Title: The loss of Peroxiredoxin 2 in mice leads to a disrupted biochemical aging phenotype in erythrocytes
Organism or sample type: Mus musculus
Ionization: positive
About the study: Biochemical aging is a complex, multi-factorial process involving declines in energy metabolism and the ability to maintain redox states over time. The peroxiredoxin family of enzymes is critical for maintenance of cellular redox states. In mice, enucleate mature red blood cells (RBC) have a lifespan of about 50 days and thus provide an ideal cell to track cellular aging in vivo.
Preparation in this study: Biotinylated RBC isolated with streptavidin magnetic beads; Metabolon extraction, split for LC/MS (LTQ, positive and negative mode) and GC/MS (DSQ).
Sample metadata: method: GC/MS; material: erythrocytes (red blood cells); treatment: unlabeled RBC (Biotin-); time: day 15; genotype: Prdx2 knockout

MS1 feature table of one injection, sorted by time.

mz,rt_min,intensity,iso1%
354.5,17.70,6.7e4,-
115.0,17.70,6.3e4,-
205.7,17.70,2.0e5,-
176.9,17.70,1.2e5,-
222.3,17.70,9.4e4,-
367.3,17.70,6.4e4,-
116.8,17.71,7.1e4,-
131.3,17.71,6.6e4,-
77.9,17.71,7.3e4,-
97.0,17.72,7.7e4,-
223.3,17.72,6.9e4,-
203.2,17.72,6.7e4,-
219.1,17.72,6.6e4,-
55.2,17.72,1.3e5,-
197.1,17.72,6.3e4,-
344.2,17.72,6.2e4,-
416.2,17.72,6.1e4,-
252.1,17.73,6.1e4,-
95.7,17.73,1.7e5,-
146.2,17.73,9.0e4,-
284.1,17.73,6.8e4,-
78.2,17.74,8.6e4,-
356.1,17.74,8.3e4,-
105.1,17.74,6.8e4,-
253.1,17.75,8.4e4,-
279.8,17.75,1.0e5,-
489.2,17.75,6.9e4,-
96.1,17.76,2.7e5,-
190.2,17.76,9.3e4,-
189.2,17.76,6.8e4,-
339.1,17.76,9.6e4,-
194.1,17.77,8.7e4,-
340.6,17.77,2.3e5,-
415.1,17.77,1.3e5,-
428.8,17.77,8.2e4,-
401.2,17.77,8.0e4,-
340.1,17.77,7.9e4,-
162.2,17.77,6.1e4,-
268.3,17.78,9.7e4,-
265.8,17.78,6.8e4,-
131.1,17.78,6.6e4,-
205.3,17.79,1.7e5,-
204.1,17.79,8.8e4,-
222.2,17.79,8.8e4,-
357.3,17.79,8.0e4,-
279.9,17.79,1.6e5,-
54.7,17.79,8.6e4,-
269.1,17.79,7.7e4,-
220.8,17.80,1.2e5,-
132.3,17.80,1.0e5,-
343.3,17.80,9.9e4,-
77.2,17.80,7.8e4,-
179.0,17.80,8.3e4,-
356.2,17.80,6.7e4,-
428.8,17.81,1.2e5,-
328.0,17.81,7.5e4,-
146.6,17.81,2.7e5,-
339.4,17.81,7.8e4,-
383.0,17.82,8.3e4,20
117.9,17.82,6.5e4,-
149.2,17.82,9.2e4,-
118.6,17.82,6.4e4,-
280.5,17.83,2.9e5,-
203.3,17.84,7.6e4,-
328.1,17.84,6.3e4,-
96.5,17.84,1.4e5,-
354.4,17.84,1.0e5,-
340.3,17.84,1.5e5,-
145.8,17.85,1.1e5,-
249.2,17.85,6.3e4,-
190.0,17.85,9.1e4,-
253.1,17.85,8.5e4,-
279.8,17.85,6.7e4,-
87.0,17.85,6.2e4,-
431.1,17.86,7.9e4,-
219.2,17.86,6.4e4,-
339.1,17.86,6.1e4,-
324.5,17.86,6.2e4,-
399.1,17.87,7.1e4,-
249.0,17.87,1.1e5,-
415.2,17.87,1.0e5,-
401.2,17.88,1.1e5,-
163.2,17.88,6.4e4,-
97.0,17.89,9.1e4,-
103.0,17.89,6.4e4,-
72.1,17.89,1.8e5,-
279.9,17.89,8.7e4,-
134.0,17.89,7.0e4,-
253.1,17.89,7.0e4,-
176.2,17.90,6.9e4,-
266.2,17.90,8.9e4,-
189.1,17.90,7.0e4,-
202.8,17.91,7.3e4,-
295.1,17.91,7.0e4,-
190.5,17.91,1.4e5,-
103.1,17.92,6.3e4,-
163.0,17.92,8.5e4,-
211.2,17.92,7.3e4,-
206.0,17.93,2.8e5,-
87.1,17.94,6.2e4,-
69.0,17.94,9.0e4,-
78.1,17.94,7.5e4,-
563.4,17.95,6.4e4,-
279.9,17.95,9.9e4,-
131.1,17.95,7.7e4,-
89.1,17.95,6.2e4,-
135.3,17.96,9.6e4,-
97.2,17.96,7.1e4,-
398.9,17.96,6.3e4,-
206.4,17.97,2.9e5,-
503.3,17.97,7.1e4,-
415.2,17.98,1.4e5,-
279.2,17.98,8.4e4,-
327.7,17.98,6.6e4,-
340.3,17.99,1.7e5,-
329.1,17.99,6.7e4,-
253.0,17.99,7.4e4,-
134.0,17.99,7.1e4,-
428.4,17.99,6.7e4,-
503.2,18.00,7.5e4,-
